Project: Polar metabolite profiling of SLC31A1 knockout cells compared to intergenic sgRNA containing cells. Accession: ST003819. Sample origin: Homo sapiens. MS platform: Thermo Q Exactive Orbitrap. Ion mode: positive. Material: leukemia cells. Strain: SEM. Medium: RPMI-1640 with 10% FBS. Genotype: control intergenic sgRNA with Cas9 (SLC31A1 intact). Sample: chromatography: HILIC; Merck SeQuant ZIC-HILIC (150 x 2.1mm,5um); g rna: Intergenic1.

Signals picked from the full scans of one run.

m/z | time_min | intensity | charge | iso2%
344.097 | 4.68 | 5.8e5 | - | -
414.228 | 4.68 | 3.7e5 | - | -
217.082 | 4.70 | 8.5e5 | - | -
113.071 | 4.72 | 2.2e6 | - | -
286.139 | 4.72 | 2.4e5 | - | -
200.055 | 4.74 | 1.6e6 | - | -
245.113 | 4.76 | 2.3e6 | 1 | -
114.066 | 4.76 | 2.2e6 | - | -
241.154 | 4.76 | 5.5e5 | 1 | -
182.045 | 4.80 | 7.3e5 | 1 | -
255.043 | 4.80 | 6.2e5 | - | -
127.039 | 4.80 | 5.8e5 | - | -
202.107 | 4.80 | 5.0e5 | - | -
113.071 | 4.82 | 1.3e6 | - | -
193.090 | 4.82 | 1.3e6 | - | -
477.950 | 4.82 | 4.7e5 | - | -
135.055 | 4.82 | 4.3e5 | - | -
299.123 | 4.82 | 2.8e5 | - | -
211.071 | 4.82 | 2.5e5 | - | -
313.103 | 4.82 | 2.5e5 | - | -
83.060 | 4.84 | 1.7e6 | - | -
221.113 | 4.84 | 2.7e5 | - | -
89.997 | 4.86 | 1.3e6 | - | -
202.084 | 4.86 | 4.1e5 | - | -
221.121 | 4.87 | 9.4e5 | - | -
136.063 | 4.87 | 5.3e5 | - | -
413.960 | 4.87 | 3.3e5 | - | -
120.066 | 4.89 | 2.2e6 | - | -
396.979 | 4.91 | 4.4e5 | - | -
89.996 | 4.93 | 1.4e6 | - | -
414.034 | 4.93 | 1.3e6 | - | -
413.783 | 4.93 | 4.7e5 | - | -
89.995 | 4.93 | 4.2e5 | - | -
201.097 | 4.93 | 4.0e5 | - | -
310.128 | 4.93 | 2.6e5 | - | -
83.060 | 4.97 | 1.9e6 | - | -
328.138 | 4.97 | 4.7e5 | - | -
221.092 | 4.99 | 1.7e6 | - | -
130.159 | 4.99 | 1.2e6 | - | -
112.087 | 4.99 | 8.7e5 | - | -
154.097 | 4.99 | 6.4e5 | - | -
140.082 | 4.99 | 6.1e5 | - | -
149.060 | 4.99 | 5.1e5 | - | -
125.082 | 4.99 | 3.2e5 | - | -
206.045 | 4.99 | 3.1e5 | - | -
167.093 | 4.99 | 2.7e5 | - | -
164.093 | 4.99 | 2.3e5 | - | -
337.030 | 4.99 | 2.3e5 | - | -
414.042 | 5.01 | 4.6e5 | - | -
152.108 | 5.01 | 2.7e5 | - | -
413.789 | 5.01 | 2.5e5 | - | -
176.105 | 5.01 | 2.5e5 | - | -
217.140 | 5.03 | 4.3e5 | - | -
140.079 | 5.03 | 3.6e5 | - | -
103.054 | 5.03 | 2.2e5 | - | -
126.101 | 5.05 | 2.1e6 | - | -
128.101 | 5.05 | 2.1e6 | - | -
172.106 | 5.05 | 2.0e6 | 1 | 6
89.997 | 5.05 | 1.4e6 | - | -
199.116 | 5.05 | 3.3e5 | - | -
101.071 | 5.05 | 2.6e5 | - | -
175.110 | 5.07 | 2.3e6 | - | -
187.071 | 5.07 | 4.0e5 | - | -
416.013 | 5.09 | 8.0e5 | - | -
124.085 | 5.09 | 5.1e5 | - | -
158.090 | 5.09 | 4.1e5 | - | -
152.082 | 5.10 | 4.1e5 | - | -
118.065 | 5.12 | 4.1e5 | - | -
414.234 | 5.12 | 4.0e5 | - | -
414.223 | 5.14 | 4.0e5 | - | -
120.066 | 5.16 | 2.3e6 | - | -
103.500 | 5.18 | 3.4e5 | - | -
111.080 | 5.20 | 1.7e6 | 1 | -
89.997 | 5.20 | 1.4e6 | - | -
813.973 | 5.20 | 8.2e5 | - | -
90.108 | 5.20 | 4.6e5 | - | -
418.008 | 5.20 | 3.7e5 | - | -
413.776 | 5.20 | 3.7e5 | - | -
201.097 | 5.20 | 2.6e5 | - | -
123.080 | 5.22 | 6.0e5 | - | -
414.042 | 5.24 | 4.9e5 | - | -
89.995 | 5.24 | 4.3e5 | - | -
414.050 | 5.24 | 2.5e5 | - | -
379.971 | 5.26 | 7.1e5 | - | -
812.976 | 5.28 | 2.4e6 | - | -
417.997 | 5.28 | 3.8e5 | - | -
97.028 | 5.28 | 2.7e5 | - | -
413.952 | 5.28 | 2.2e5 | - | -
814.973 | 5.28 | 2.2e5 | - | -
413.968 | 5.30 | 6.7e5 | - | -
198.087 | 5.30 | 6.3e5 | - | -
380.963 | 5.30 | 4.4e5 | - | -
243.061 | 5.32 | 2.9e5 | - | -
170.045 | 5.33 | 1.6e6 | - | -
302.087 | 5.33 | 1.6e6 | 1 | -
290.087 | 5.33 | 1.3e6 | - | -
184.080 | 5.33 | 1.0e6 | - | -
212.102 | 5.33 | 7.5e5 | - | -
260.076 | 5.33 | 5.8e5 | - | -
403.005 | 5.33 | 5.8e5 | - | -
257.077 | 5.33 | 5.1e5 | - | -
330.081 | 5.33 | 3.7e5 | - | -
231.061 | 5.33 | 2.4e5 | - | -
160.043 | 5.33 | 2.3e5 | - | -
154.050 | 5.35 | 2.4e6 | 1 | -
127.050 | 5.35 | 2.3e6 | - | -
243.097 | 5.35 | 1.8e6 | 1 | 15
86.060 | 5.35 | 1.7e6 | - | -
173.083 | 5.35 | 1.6e6 | - | -
244.081 | 5.35 | 1.5e6 | 1 | -
180.065 | 5.35 | 1.5e6 | 1 | -
172.097 | 5.35 | 1.4e6 | - | -
199.071 | 5.35 | 1.2e6 | - | -
103.039 | 5.35 | 1.2e6 | - | -
190.071 | 5.35 | 1.2e6 | - | -
166.050 | 5.35 | 8.8e5 | - | -
207.076 | 5.35 | 8.3e5 | - | -
272.076 | 5.35 | 7.8e5 | - | -
179.081 | 5.35 | 7.3e5 | - | -
229.082 | 5.35 | 6.7e5 | - | -
209.092 | 5.35 | 5.9e5 | - | -
309.126 | 5.35 | 5.6e5 | - | -
217.071 | 5.35 | 5.4e5 | - | -
170.081 | 5.35 | 5.3e5 | - | -
268.081 | 5.35 | 5.0e5 | - | -
212.055 | 5.35 | 4.9e5 | - | -
398.976 | 5.35 | 4.5e5 | - | -
331.113 | 5.35 | 3.7e5 | - | -
152.034 | 5.35 | 3.6e5 | - | -
208.060 | 5.35 | 3.6e5 | - | -
297.108 | 5.35 | 3.6e5 | - | -
173.078 | 5.35 | 3.5e5 | - | -
265.082 | 5.35 | 3.4e5 | - | -
325.103 | 5.35 | 3.4e5 | - | -
313.103 | 5.35 | 3.3e5 | - | -
237.087 | 5.35 | 3.2e5 | - | -
135.055 | 5.35 | 2.9e5 | - | -
226.082 | 5.35 | 2.5e5 | - | -
282.097 | 5.35 | 2.4e5 | - | -
296.076 | 5.35 | 2.2e5 | - | -
188.092 | 5.37 | 2.3e6 | 1 | -
104.070 | 5.37 | 2.2e6 | - | -
241.082 | 5.37 | 2.0e6 | 1 | -
160.060 | 5.37 | 1.5e6 | - | -
198.076 | 5.37 | 1.4e6 | - | -
273.060 | 5.37 | 8.4e5 | - | -
226.132 | 5.37 | 8.0e5 | - | -
195.076 | 5.37 | 6.5e5 | - | -
315.118 | 5.37 | 5.7e5 | - | -
142.086 | 5.37 | 4.8e5 | - | -
200.092 | 5.37 | 4.6e5 | - | -
344.097 | 5.37 | 4.3e5 | - | -
238.070 | 5.37 | 4.3e5 | - | -
328.102 | 5.37 | 3.9e5 | - | -
303.071 | 5.37 | 3.5e5 | - | -
205.071 | 5.37 | 3.3e5 | - | -
181.049 | 5.37 | 3.3e5 | - | -
244.129 | 5.37 | 3.3e5 | - | -
248.076 | 5.37 | 3.1e5 | - | -
151.086 | 5.37 | 3.1e5 | - | -
218.066 | 5.37 | 2.8e5 | - | -
125.060 | 5.37 | 2.6e5 | - | -
350.108 | 5.37 | 2.6e5 | - | -
177.066 | 5.37 | 2.5e5 | - | -
169.050 | 5.37 | 2.4e5 | - | -
242.102 | 5.37 | 2.3e5 | - | -
356.097 | 5.37 | 2.3e5 | - | -
240.086 | 5.39 | 1.0e6 | - | -
345.087 | 5.39 | 6.5e5 | 1 | -
199.108 | 5.39 | 5.2e5 | - | -
126.079 | 5.39 | 5.0e5 | - | -
298.092 | 5.39 | 4.4e5 | - | -
314.086 | 5.39 | 4.4e5 | - | -
320.097 | 5.39 | 4.1e5 | - | -
326.087 | 5.39 | 3.0e5 | - | -
142.073 | 5.39 | 3.0e5 | - | -
222.076 | 5.39 | 2.8e5 | - | -
358.141 | 5.39 | 2.7e5 | - | -
287.076 | 5.39 | 2.5e5 | - | -
357.109 | 5.39 | 2.4e5 | - | -
107.060 | 5.39 | 2.4e5 | - | -
271.081 | 5.39 | 2.4e5 | - | -
251.095 | 5.39 | 2.3e5 | - | -
238.092 | 5.39 | 2.3e5 | - | -
217.118 | 5.41 | 1.7e6 | 1 | -
329.114 | 5.41 | 1.4e6 | 1 | -
256.082 | 5.41 | 7.5e5 | - | -
233.085 | 5.41 | 5.5e5 | - | -
109.076 | 5.41 | 4.5e5 | - | -
328.118 | 5.41 | 4.3e5 | - | -
169.097 | 5.41 | 3.9e5 | - | -
186.040 | 5.41 | 3.2e5 | - | -
191.048 | 5.41 | 3.1e5 | - | -
163.079 | 5.41 | 2.6e5 | - | -
274.092 | 5.43 | 1.9e6 | 1 | -
114.055 | 5.43 | 8.0e5 | - | -
132.066 | 5.43 | 6.9e5 | - | -
108.068 | 5.43 | 6.8e5 | - | -
142.063 | 5.43 | 3.7e5 | - | -
266.065 | 5.43 | 3.6e5 | - | -
173.152 | 5.45 | 1.2e6 | - | -
251.069 | 5.45 | 6.2e5 | - | -
364.989 | 5.45 | 4.3e5 | - | -
322.093 | 5.45 | 4.1e5 | - | -
211.071 | 5.45 | 3.5e5 | - | -
197.053 | 5.45 | 3.2e5 | - | -
341.114 | 5.45 | 2.3e5 | - | -
194.066 | 5.45 | 2.2e5 | - | -
245.065 | 5.47 | 7.6e5 | - | -
173.038 | 5.47 | 4.4e5 | - | -
152.071 | 5.47 | 3.7e5 | - | -
178.071 | 5.47 | 2.6e5 | - | -
173.110 | 5.47 | 2.5e5 | - | -
158.045 | 5.49 | 4.5e5 | - | -
213.123 | 5.49 | 4.3e5 | - | -
288.082 | 5.49 | 3.2e5 | - | -
113.023 | 5.49 | 2.9e5 | - | -
147.076 | 5.53 | 6.3e5 | - | -
348.109 | 5.53 | 3.4e5 | - | -
144.102 | 5.53 | 2.6e5 | - | -
212.103 | 5.53 | 2.5e5 | - | -
113.043 | 5.53 | 2.3e5 | - | -
158.111 | 5.53 | 2.2e5 | - | -
133.099 | 5.54 | 2.4e5 | - | -
158.124 | 5.54 | 2.3e5 | - | -
528.074 | 5.54 | 2.2e5 | - | -
306.166 | 5.56 | 4.4e5 | - | -
145.097 | 5.56 | 3.0e5 | - | -
230.066 | 5.58 | 1.8e6 | - | -
138.116 | 5.58 | 1.3e6 | - | -
172.080 | 5.58 | 1.1e6 | - | -
252.086 | 5.58 | 6.8e5 | - | -
173.128 | 5.58 | 6.2e5 | - | -
160.074 | 5.58 | 4.2e5 | - | -
180.145 | 5.58 | 4.2e5 | - | -
159.069 | 5.58 | 4.1e5 | - | -
87.044 | 5.58 | 3.9e5 | - | -
98.071 | 5.58 | 3.9e5 | - | -
91.107 | 5.58 | 3.7e5 | - | -
263.050 | 5.58 | 2.4e5 | - | -
346.149 | 5.60 | 7.4e5 | - | -
197.044 | 5.62 | 1.0e6 | - | -
289.136 | 5.62 | 5.2e5 | - | -
287.087 | 5.62 | 3.4e5 | - | -
127.087 | 5.62 | 2.8e5 | - | -
132.106 | 5.62 | 2.6e5 | - | -
786.597 | 5.62 | 2.6e5 | 1 | -
185.073 | 5.62 | 2.3e5 | - | -
271.038 | 5.64 | 3.2e5 | - | -
420.956 | 5.64 | 2.8e5 | - | -
138.122 | 5.64 | 2.4e5 | - | -
315.082 | 5.66 | 6.8e5 | - | -
788.614 | 5.66 | 4.8e5 | 1 | -
84.044 | 5.66 | 4.5e5 | - | -
353.166 | 5.66 | 3.7e5 | - | -
169.061 | 5.68 | 1.2e6 | - | -
192.156 | 5.68 | 3.9e5 | - | -
192.072 | 5.68 | 3.1e5 | - | -
193.084 | 5.70 | 5.2e5 | - | -
231.069 | 5.70 | 2.4e5 | - | -
761.585 | 5.70 | 2.3e5 | - | -
125.071 | 5.72 | 1.4e6 | - | -
296.060 | 5.72 | 9.1e5 | - | -
147.065 | 5.72 | 2.2e5 | - | -
76.076 | 5.74 | 3.5e5 | - | -
83.060 | 5.75 | 2.2e6 | - | -
192.079 | 5.75 | 1.3e6 | - | -
158.081 | 5.75 | 6.3e5 | - | -
391.151 | 5.75 | 3.0e5 | - | -
295.064 | 5.75 | 2.6e5 | - | -
225.087 | 5.77 | 2.2e6 | 1 | -
164.092 | 5.77 | 6.0e5 | - | -
128.071 | 5.77 | 4.3e5 | - | -
193.134 | 5.77 | 3.5e5 | - | -
301.102 | 5.77 | 3.1e5 | - | -
192.106 | 5.77 | 2.4e5 | - | -
284.076 | 5.79 | 2.3e6 | 1 | -
185.045 | 5.79 | 6.1e5 | - | -
192.098 | 5.79 | 4.8e5 | - | -
240.142 | 5.79 | 3.3e5 | - | -
144.077 | 5.79 | 3.2e5 | - | -
270.064 | 5.79 | 3.0e5 | - | -
250.092 | 5.81 | 2.0e6 | 1 | -
236.113 | 5.81 | 8.8e5 | - | -
318.118 | 5.81 | 6.1e5 | - | -
236.076 | 5.81 | 4.1e5 | - | -
419.964 | 5.83 | 4.4e5 | - | -
103.050 | 5.83 | 2.8e5 | - | -
365.206 | 5.83 | 2.4e5 | - | -
150.055 | 5.85 | 7.8e5 | - | -
235.075 | 5.85 | 6.4e5 | - | -
219.097 | 5.87 | 2.3e6 | 1 | 10
254.066 | 5.87 | 5.6e5 | - | -
663.452 | 5.87 | 2.3e5 | - | -
203.055 | 5.91 | 1.4e6 | - | -
350.125 | 5.91 | 6.1e5 | - | -
760.582 | 5.91 | 4.7e5 | - | -
300.107 | 5.91 | 3.9e5 | - | -
215.066 | 5.91 | 3.2e5 | - | -
815.935 | 5.93 | 6.8e5 | - | -
247.166 | 5.93 | 4.2e5 | - | -
130.086 | 5.93 | 3.7e5 | - | -
326.125 | 5.93 | 3.2e5 | - | -
400.243 | 5.93 | 2.5e5 | - | -
168.090 | 5.93 | 2.3e5 | - | -
150.076 | 5.95 | 8.9e5 | - | -
134.118 | 5.95 | 3.8e5 | - | -
370.233 | 5.95 | 2.5e5 | - | -
383.217 | 5.97 | 3.1e5 | - | -
139.050 | 5.98 | 5.5e5 | - | -
139.125 | 5.98 | 2.4e5 | - | -
195.076 | 6.00 | 6.8e5 | - | -
118.052 | 6.00 | 4.5e5 | - | -
247.092 | 6.00 | 3.6e5 | - | -
434.935 | 6.02 | 6.0e5 | - | -
91.107 | 6.02 | 4.1e5 | - | -
138.116 | 6.04 | 1.1e6 | - | -
180.145 | 6.04 | 3.4e5 | - | -
814.932 | 6.06 | 1.8e6 | - | -
220.081 | 6.06 | 1.3e6 | 1 | -
132.066 | 6.06 | 3.7e5 | - | -
154.050 | 6.08 | 1.5e6 | - | -
119.083 | 6.08 | 5.1e5 | - | -
630.047 | 6.08 | 4.2e5 | - | -
237.196 | 6.08 | 2.8e5 | - | -
172.060 | 6.10 | 1.2e6 | 1 | -
235.165 | 6.10 | 2.2e5 | - | -
172.108 | 6.14 | 9.2e5 | - | -
116.071 | 6.14 | 8.5e5 | - | -
286.139 | 6.14 | 4.8e5 | - | -
120.060 | 6.14 | 4.3e5 | - | -
282.097 | 6.14 | 2.3e5 | - | -
130.159 | 6.16 | 8.5e5 | - | -
218.113 | 6.16 | 6.4e5 | - | -
242.113 | 6.16 | 5.9e5 | - | -
156.029 | 6.16 | 4.9e5 | - | -
234.077 | 6.18 | 1.2e6 | - | -
165.066 | 6.18 | 5.1e5 | - | -
250.051 | 6.18 | 2.9e5 | - | -
516.037 | 6.20 | 7.7e5 | 1 | -
184.108 | 6.20 | 6.0e5 | - | -
313.175 | 6.20 | 3.1e5 | - | -
228.098 | 6.20 | 2.8e5 | - | -
180.032 | 6.20 | 2.3e5 | - | -
173.056 | 6.21 | 1.2e6 | - | -
124.063 | 6.21 | 1.1e6 | - | -
253.081 | 6.21 | 2.8e5 | - | -
154.074 | 6.23 | 7.5e5 | - | -
278.104 | 6.23 | 5.6e5 | - | -
146.060 | 6.23 | 2.4e5 | - | -
133.072 | 6.25 | 3.1e5 | - | -
319.130 | 6.25 | 2.6e5 | - | -
281.113 | 6.27 | 8.6e5 | - | -
102.051 | 6.27 | 8.2e5 | - | -
292.113 | 6.27 | 4.7e5 | - | -
253.118 | 6.27 | 3.5e5 | - | -
329.005 | 6.27 | 3.2e5 | - | -
102.049 | 6.27 | 3.1e5 | - | -
212.103 | 6.27 | 3.1e5 | - | -
154.097 | 6.27 | 3.1e5 | - | -
260.093 | 6.27 | 2.9e5 | - | -
325.120 | 6.27 | 2.7e5 | - | -
131.081 | 6.29 | 1.7e6 | - | -
158.092 | 6.29 | 1.3e6 | - | -
263.102 | 6.29 | 1.3e6 | - | -
166.107 | 6.29 | 9.1e5 | - | -
293.134 | 6.29 | 7.5e5 | - | -
82.052 | 6.29 | 3.1e5 | - | -
205.097 | 6.31 | 2.0e6 | - | -
317.134 | 6.31 | 1.9e6 | 1 | -
251.102 | 6.31 | 1.6e6 | - | -
284.076 | 6.31 | 1.3e6 | 1 | -
202.095 | 6.31 | 5.2e5 | - | -
274.139 | 6.31 | 3.8e5 | - | -
107.065 | 6.31 | 3.0e5 | - | -
159.069 | 6.31 | 2.6e5 | - | -
369.149 | 6.31 | 2.4e5 | - | -
249.108 | 6.33 | 1.9e6 | - | -
216.134 | 6.33 | 1.5e6 | - | -
155.069 | 6.33 | 8.8e5 | - | -
836.912 | 6.33 | 6.0e5 | - | -
198.104 | 6.33 | 2.6e5 | - | -
199.108 | 6.35 | 2.3e6 | - | -
109.063 | 6.35 | 1.9e6 | - | -
404.118 | 6.35 | 7.0e5 | 1 | -
104.053 | 6.35 | 6.6e5 | - | -
278.123 | 6.35 | 5.6e5 | - | -
203.178 | 6.35 | 4.8e5 | - | -
137.045 | 6.35 | 4.1e5 | - | -
182.092 | 6.35 | 3.7e5 | - | -
159.083 | 6.35 | 2.8e5 | - | -
158.068 | 6.37 | 9.6e5 | - | -
102.028 | 6.37 | 6.9e5 | - | -
140.044 | 6.37 | 4.4e5 | - | -
339.116 | 6.37 | 4.2e5 | - | -
107.060 | 6.37 | 3.1e5 | - | -
168.085 | 6.37 | 2.6e5 | - | -
203.121 | 6.37 | 2.4e5 | - | -
204.100 | 6.39 | 1.5e6 | - | -
307.076 | 6.39 | 7.7e5 | - | -
